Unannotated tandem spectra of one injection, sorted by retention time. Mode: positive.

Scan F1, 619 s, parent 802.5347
413.3710=0.13
463.4725=0.11
472.1296=0.09
530.4171=0.09
591.2141=0.10
617.6423=1.00
730.5167=0.22
739.3068=0.15
767.6014=0.20
770.4288=0.09
773.0634=0.21
776.0054=0.10
784.5836=0.45
785.5816=0.84

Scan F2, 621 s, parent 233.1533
107.0261=0.09
121.1055=0.08
123.1570=0.12
135.0810=0.63
137.1417=0.11
149.0884=0.46
163.1629=0.64
175.2086=0.12
177.1386=0.67
187.2040=0.12
189.1887=0.13
191.2333=0.35
205.1156=0.35
215.1669=1.00

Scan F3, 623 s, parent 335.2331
123.1085=0.22
133.1227=0.13
177.1910=0.14
195.1335=0.62
229.2462=0.12
233.1883=0.08
247.1562=0.07
265.3294=0.08
277.2215=0.11
279.3324=0.07
293.2986=0.08
299.2787=0.13
303.2405=0.10
317.2634=1.00

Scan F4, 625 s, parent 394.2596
114.0109=0.01
140.1072=0.03
239.1987=0.03
281.1957=0.27
282.1998=0.17
286.0670=0.01
286.1169=0.01
308.1969=0.18
309.2006=0.48
310.2029=1.00
312.9906=0.01
374.2433=0.05
376.2502=0.82
394.2612=0.86

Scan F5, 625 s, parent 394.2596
239.2946=0.01
281.2171=0.18
282.2068=0.14
308.2667=0.02
309.2655=0.05
310.2299=0.10
374.3115=0.06
375.4059=0.06
376.3252=1.00
377.3130=0.34

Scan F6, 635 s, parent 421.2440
123.1167=0.01
140.1069=0.01
140.1437=0.01
149.0594=0.02
186.1363=0.01
235.1194=0.03
236.1267=0.02
253.1292=0.02
281.2448=0.02
291.1943=0.24
309.1901=0.02
337.1860=0.01
375.2518=0.09
376.2596=1.00

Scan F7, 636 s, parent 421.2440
235.0947=0.02
281.3276=0.01
309.2711=0.01
319.1842=1.00
320.1987=0.02
337.1951=0.19
361.2495=0.01
365.1327=0.01
375.3073=0.07
376.2912=0.37
385.2854=0.01
403.3516=0.06
404.3139=0.02

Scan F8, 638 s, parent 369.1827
149.0729=0.06
247.1610=0.49
249.1205=0.02
253.1737=0.02
281.3300=0.02
295.2480=0.03
309.3797=0.05
311.2432=0.03
313.1357=1.00
323.3432=0.04
327.1633=0.05
333.3011=0.03
351.1932=0.36
352.2056=0.03

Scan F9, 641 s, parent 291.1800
89.0627=0.04
133.1536=0.03
149.0284=0.05
151.0840=0.25
163.1179=0.03
165.2106=0.03
169.1407=0.22
179.0776=0.32
221.1608=0.06
229.1965=0.04
235.0668=1.00
245.1868=0.03
273.1711=0.50
274.1869=0.04

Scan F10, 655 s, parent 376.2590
123.1148=0.07
209.1280=0.09
259.1869=0.12
274.1558=0.15
275.2487=0.17
291.2044=0.25
292.2115=0.29
293.1803=0.91
302.2617=0.43
306.2535=0.19
318.2504=0.13
357.3417=0.12
358.2899=1.00
359.1989=0.41

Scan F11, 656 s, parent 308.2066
123.0571=0.09
188.2305=0.07
207.1770=0.38
208.1699=0.08
221.0867=0.29
224.1218=0.16
225.0587=0.08
250.2055=0.07
253.1585=0.53
272.2698=0.10
273.2379=0.09
277.1588=0.16
290.2552=0.73
291.2592=1.00

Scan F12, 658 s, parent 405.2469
135.0667=0.02
155.1182=0.01
169.1337=0.08
170.1416=0.34
219.1247=0.02
220.1082=0.01
291.1944=0.11
303.1818=1.00
321.1924=0.08
375.2518=0.56

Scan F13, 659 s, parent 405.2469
169.1074=0.03
170.1670=0.12
303.1675=1.00
303.8167=0.03
331.2181=0.02
347.2751=0.01
375.2730=0.84
375.9101=0.02
387.2744=0.06

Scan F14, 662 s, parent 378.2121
115.0875=0.02
123.1156=0.01
251.1636=0.02
266.2021=1.00
292.1437=0.02
294.2006=0.06
295.2547=0.01
301.9741=0.02
304.2641=0.03
320.3208=0.01
322.3113=0.02
333.2935=0.10
360.2766=0.18
361.3203=0.03

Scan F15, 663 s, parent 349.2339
149.0784=0.13
191.1505=0.07
195.0733=0.14
247.1277=0.08
249.2727=0.22
279.1238=0.37
289.2892=0.06
291.3007=0.11
293.2620=0.09
303.3284=0.12
313.3347=0.08
321.3102=0.06
331.2697=1.00
332.3541=0.06

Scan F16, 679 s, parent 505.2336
227.2268=0.20
383.2421=0.12
393.2737=0.95
399.2147=0.20
418.4100=0.10
443.9357=0.09
445.2262=0.14
447.3691=0.19
460.4409=0.14
467.4247=0.78
469.4765=0.21
486.2841=0.14
487.3807=1.00
488.4870=0.22

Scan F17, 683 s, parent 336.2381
89.0907=0.08
195.1305=0.25
196.1671=0.21
218.2351=0.07
230.2874=0.09
233.9282=0.07
235.1241=0.15
252.2141=0.07
264.2589=0.08
290.2414=0.10
291.1239=0.92
300.2454=0.09
318.2163=1.00
319.2406=0.12

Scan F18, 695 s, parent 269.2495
95.0947=0.08
109.0911=0.33
123.1306=0.35
127.0895=0.38
137.1461=0.24
151.1470=0.06
163.1333=0.12
165.1698=0.06
191.1973=0.13
207.1821=0.07
213.1136=0.06
225.2310=0.08
233.2330=1.00
251.2186=0.64

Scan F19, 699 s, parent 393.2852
123.0797=0.03
149.0596=0.07
233.1510=0.02
261.1463=0.06
271.1306=0.02
281.2095=0.04
290.1843=0.02
291.1855=0.04
307.1849=0.11
308.1977=0.32
309.2008=1.00
333.2404=0.05
337.0240=0.08
375.2473=0.75

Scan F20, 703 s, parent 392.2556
145.0708=0.02
151.9045=0.02
159.1263=0.03
228.7816=0.02
229.9608=0.02
290.1834=0.03
300.8082=0.02
306.1814=0.19
307.1845=0.54
308.1870=1.00
342.4065=0.02
347.2485=0.03
364.2464=0.03
374.2436=0.20

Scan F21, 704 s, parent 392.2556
289.1379=0.03
290.1945=0.05
306.2415=0.07
307.2061=0.25
308.2040=0.31
309.1765=0.02
363.2974=0.01
374.2598=1.00
374.9996=0.03

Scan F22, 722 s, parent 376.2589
209.2676=0.09
259.1819=0.09
274.2311=0.14
275.1945=0.13
291.1535=0.30
292.2349=0.43
293.1652=0.75
294.1238=0.12
302.2152=0.41
306.2149=0.17
318.2816=0.11
341.2229=0.12
358.3250=1.00
359.2597=0.34

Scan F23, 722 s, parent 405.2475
135.0665=0.01
151.1229=0.01
155.1179=0.01
169.1338=0.12
170.1416=0.50
219.1248=0.02
220.1087=0.01
291.1945=0.11
303.1820=1.00
321.1923=0.08
349.1330=0.01
375.2520=0.56

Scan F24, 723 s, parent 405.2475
169.1550=0.05
170.1457=0.16
303.2104=1.00
331.2067=0.02
349.1947=0.02
375.2608=0.91
387.2890=0.06
396.8020=0.01

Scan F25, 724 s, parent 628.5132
140.1068=0.04
341.3620=0.01
377.3691=0.03
403.3635=0.02
474.3956=0.05
489.4091=0.24
490.4599=0.03
515.5030=0.06
516.4268=1.00
517.4387=0.11
610.5339=0.04
611.5292=0.05

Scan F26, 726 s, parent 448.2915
141.1546=0.03
289.2285=0.02
309.3401=0.03
336.2564=0.06
342.1495=0.03
364.2960=0.11
390.2257=1.00
392.2680=0.04
393.2614=0.02
403.3813=0.02
430.2944=0.09
431.2554=0.15
432.2126=0.04
439.9866=0.15

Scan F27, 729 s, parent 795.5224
121.0648=0.09
131.0703=0.15
133.0860=1.00
147.0804=0.11
165.0911=0.19
175.0966=0.14
177.1123=0.40
209.1175=0.08
221.1384=0.08
233.1900=0.35
259.2055=0.11
277.2162=0.82
321.2423=0.14
735.4882=0.12

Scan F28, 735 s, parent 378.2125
113.0895=0.08
115.0036=0.11
123.1103=0.11
230.9685=0.09
248.1809=0.11
294.2681=0.11
304.3044=0.14
322.2249=0.08
332.2802=0.06
333.3279=0.12
346.3995=0.10
350.3069=0.06
360.2947=1.00
361.2962=0.29

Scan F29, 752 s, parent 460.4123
140.0866=0.12
209.1772=0.01
227.1953=0.02
321.3437=0.29
347.2447=0.07
348.3380=1.00
349.3301=0.03
397.2964=0.02
404.2900=0.05
407.3348=0.01
415.4263=0.01
425.4056=0.02
442.2941=0.05
443.2971=0.15

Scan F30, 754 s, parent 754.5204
121.0645=0.10
131.0704=0.11
133.0860=1.00
134.0894=0.23
165.0910=0.13
175.0966=0.09
177.1122=0.30
178.1156=0.10
227.2008=0.55
233.1904=0.21
234.1937=0.17
277.2163=0.39
278.2196=0.42
279.2229=0.15

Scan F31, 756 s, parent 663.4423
121.0648=0.16
131.0703=0.08
133.0861=1.00
147.0806=0.13
165.0912=0.31
177.1123=0.32
209.1175=0.16
233.1902=0.42
277.2164=0.89
321.2424=0.15
491.2856=0.13
495.2661=0.20
551.3281=0.16
603.4109=0.12

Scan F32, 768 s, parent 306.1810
91.0539=0.03
92.0573=0.01
212.2375=0.03
213.2411=0.05
222.1239=0.10
223.1079=0.05
306.1814=1.00

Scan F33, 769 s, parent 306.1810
123.1607=0.25
124.1423=0.17
127.1338=0.13
165.1675=0.18
183.1645=0.47
184.2076=0.41
222.1622=0.58
223.1084=1.00
250.1604=0.15
270.2367=0.13
278.0724=0.15
287.3277=0.15
288.2386=0.79
289.1701=0.33

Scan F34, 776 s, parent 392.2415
126.9652=0.01
170.1416=0.02
207.1133=0.04
223.1263=0.02
289.1785=0.03
290.1825=0.11
306.1815=0.18
307.1847=0.57
308.1953=1.00
309.1723=0.02
316.9207=0.01
333.9703=0.01
374.2436=0.45
392.2465=0.92

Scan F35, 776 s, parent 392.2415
289.2381=0.03
290.2028=0.12
306.1782=0.05
307.2095=0.18
308.1985=0.39
309.2667=0.04
364.3089=0.01
374.2201=1.00
375.2653=0.03

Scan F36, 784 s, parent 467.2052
227.2527=0.17
311.1573=0.09
355.0577=0.49
379.2943=0.10
385.4023=0.20
407.3657=0.13
411.1234=0.12
421.4742=0.22
422.2885=0.11
431.4073=0.23
448.3326=0.14
449.3271=1.00
450.3688=0.18
459.1540=0.12

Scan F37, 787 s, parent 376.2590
123.1466=0.07
209.2144=0.07
259.2155=0.13
274.1387=0.14
275.2214=0.10
291.2134=0.30
292.1741=0.27
293.1413=0.58
302.2447=0.23
318.2530=0.15
341.1413=0.09
357.3506=0.11
358.3002=1.00
359.2023=0.37

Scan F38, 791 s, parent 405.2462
135.0665=0.02
151.1232=0.02
155.1182=0.04
169.1337=0.24
170.1415=0.87
219.1244=0.02
220.1082=0.01
247.1193=0.01
291.1944=0.13
303.1818=1.00
321.1923=0.08
375.2517=0.58

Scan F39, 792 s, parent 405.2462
155.0907=0.01
169.1576=0.09
170.1718=0.30
303.2274=1.00
331.2205=0.02
375.2708=0.82
376.0669=0.02
387.3292=0.06

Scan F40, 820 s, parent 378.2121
99.0710=0.14
113.1261=0.14
115.1159=0.29
227.2300=0.16
234.2536=0.13
294.3182=0.14
304.2953=0.26
333.2986=0.20
336.2497=0.15
343.2085=0.17
346.4219=0.19
350.3250=0.15
360.2829=1.00
361.2592=0.76

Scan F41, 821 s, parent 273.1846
135.1380=0.21
149.0986=0.32
151.1310=0.09
163.1895=0.08
175.2176=0.06
177.1430=0.10
189.1086=0.15
199.2435=0.08
203.2286=0.19
217.1371=0.40
227.1840=0.12
231.2588=0.14
245.1877=0.12
255.2083=1.00

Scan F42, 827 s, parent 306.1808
165.1779=0.09
166.1885=0.06
180.1873=0.06
183.1268=0.32
184.1550=0.32
222.1430=0.58
223.0646=1.00
250.2957=0.11
261.2065=0.05
270.1711=0.10
271.2662=0.05
278.2807=0.06
288.2592=0.51
289.2377=0.12

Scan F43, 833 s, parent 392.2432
223.1295=0.01
224.1139=0.01
289.1766=0.01
290.1797=0.01
306.1816=0.19
307.1847=0.60
308.1871=0.62
309.1707=0.02
336.1845=0.01
363.2475=0.01
364.2513=0.02
374.2442=0.02
392.2451=1.00

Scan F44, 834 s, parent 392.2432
223.2064=0.03
224.1966=0.04
225.2270=0.01
289.2001=0.04
290.2370=0.07
306.2767=0.30
307.2326=1.00
308.1917=0.78
309.1705=0.09
363.3014=0.05
364.2710=0.04
373.3468=0.01
374.2949=0.38

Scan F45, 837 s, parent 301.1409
135.1121=0.10
140.1018=0.79
149.1188=0.24
179.1571=0.18
201.2125=0.21
203.1538=0.14
217.2251=0.37
231.2211=0.12
243.2559=0.20
245.1607=0.35
264.2376=0.52
283.1964=1.00
284.1870=0.14
292.0823=0.14

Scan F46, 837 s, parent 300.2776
123.1164=0.01
125.1291=0.01
140.1434=0.36
141.1469=0.02
150.0933=0.01
195.1492=0.01
195.8780=0.01
239.2379=0.02
260.7673=0.01
263.7335=0.19
264.2342=0.04
282.2791=0.01
291.7641=0.02
300.2775=1.00

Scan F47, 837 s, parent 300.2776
123.1589=0.02
140.1454=1.00
141.1575=0.08
199.0807=0.06
200.1671=0.04
240.2271=0.03
244.2077=0.06
257.1505=0.02
263.7158=0.28
265.2924=0.07
266.3048=0.02
282.2691=0.38
283.2468=0.33
291.9853=0.29

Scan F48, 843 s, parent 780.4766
305.2809=0.06
390.3262=0.07
495.5212=0.06
527.4707=0.06
579.8230=0.05
595.7060=0.06
651.3042=0.04
687.5619=0.11
720.5880=0.04
722.5137=0.05
745.6170=0.16
750.7233=0.05
762.6008=0.12
763.7106=1.00

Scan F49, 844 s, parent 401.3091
98.9840=0.13
101.0957=0.20
124.9998=0.08
143.0106=0.18
145.0153=0.08
199.0732=1.00
200.0766=0.71
201.0777=0.82
299.1616=0.13
300.1657=0.20
301.1669=0.42
340.2280=0.08
343.2218=0.09
383.3305=0.12

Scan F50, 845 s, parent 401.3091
199.1481=0.07
200.0869=0.06
201.1584=0.06
271.1504=0.01
299.1714=0.13
300.1838=0.27
301.1668=0.53
301.8610=0.02
341.2108=0.02
345.2571=0.01
355.2896=0.01
356.3080=0.02
383.2661=0.14
384.2770=1.00

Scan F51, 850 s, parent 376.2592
259.2022=0.10
274.2961=0.17
275.2314=0.16
291.0841=0.33
292.2793=0.21
293.2371=0.40
302.1858=0.21
318.1287=0.14
319.1635=0.09
331.2372=0.10
341.2361=0.10
357.3229=0.08
358.3067=1.00
359.2745=0.47

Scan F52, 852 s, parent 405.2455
135.0666=0.01
155.1185=0.01
169.1338=0.10
170.1416=0.48
219.1245=0.02
220.1086=0.01
291.1945=0.08
303.1819=1.00
321.1922=0.07
375.2519=0.53

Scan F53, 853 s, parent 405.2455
169.1357=0.05
170.1418=0.17
303.2131=1.00
331.3126=0.02
375.2891=0.79
387.3206=0.06

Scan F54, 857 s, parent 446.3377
121.0646=0.15
122.0681=0.10
133.0860=0.31
134.0895=0.15
165.0911=0.24
166.0942=0.19
209.1172=0.08
210.1211=0.11
277.2176=0.08
279.2228=0.14
315.1805=0.13
316.1833=0.62
317.1856=1.00
429.3113=0.35

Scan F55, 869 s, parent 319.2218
123.1044=0.07
135.0938=0.06
137.1302=0.26
149.0851=0.18
151.1001=0.15
179.1975=0.14
193.1425=0.05
197.1762=0.79
207.1040=0.25
217.1149=0.09
261.2278=0.08
263.1281=0.90
273.3235=0.09
301.2752=1.00

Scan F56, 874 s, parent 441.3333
291.2808=0.05
309.3549=0.06
315.1816=1.00
325.1931=0.04
334.7107=0.10
339.3334=0.04
367.3062=0.04
381.3599=0.12
385.0663=0.05
395.3502=0.04
405.3390=0.04
423.3744=0.25
424.4201=0.10
432.9751=0.09

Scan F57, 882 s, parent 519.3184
100.0755=0.01
136.0524=0.07
170.1546=0.01
184.1697=0.02
218.1311=0.02
302.1968=0.02
379.1995=0.03
383.2541=0.04
419.2310=0.24
453.3322=0.02
456.3195=0.05
460.2520=0.02
483.3432=0.11
519.3197=1.00

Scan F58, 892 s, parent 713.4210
159.0365=0.07
216.1048=0.98
217.0222=0.02
242.2053=0.03
298.1825=0.58
416.2776=0.14
459.4077=0.03
499.3563=1.00
500.3697=0.04
538.4108=0.06
581.4423=0.53
582.5571=0.02
613.3040=0.04
614.0591=0.03

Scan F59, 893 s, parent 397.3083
149.1583=0.05
271.1129=1.00
271.7479=0.05
275.1728=0.13
291.1960=0.05
309.3494=0.06
323.2220=0.04
337.3299=0.07
341.2572=0.04
351.3747=0.13
355.2516=0.29
361.4073=0.08
379.2590=0.61
380.2530=0.06

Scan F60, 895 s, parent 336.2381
156.1721=0.02
165.2144=0.04
184.1778=0.04
196.1268=0.03
221.2676=0.03
226.2142=0.05
252.2148=0.04
254.2639=0.02
280.2618=0.05
291.3194=0.03
294.2404=0.02
301.3192=0.28
318.2883=0.25
319.2878=1.00

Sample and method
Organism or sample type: Homo sapiens
Instrument: LTQ Orbitrap Velos
Preparation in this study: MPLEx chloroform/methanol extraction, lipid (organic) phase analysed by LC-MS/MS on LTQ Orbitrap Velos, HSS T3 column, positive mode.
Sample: treatment: mock infection; extract: MPLEx chloroform phase (lipids); material: primary human microvascular endothelial cells; method: lipidomics, positive mode, HSS T3 column, LTQ Orbitrap Velos; time: 48 h
Data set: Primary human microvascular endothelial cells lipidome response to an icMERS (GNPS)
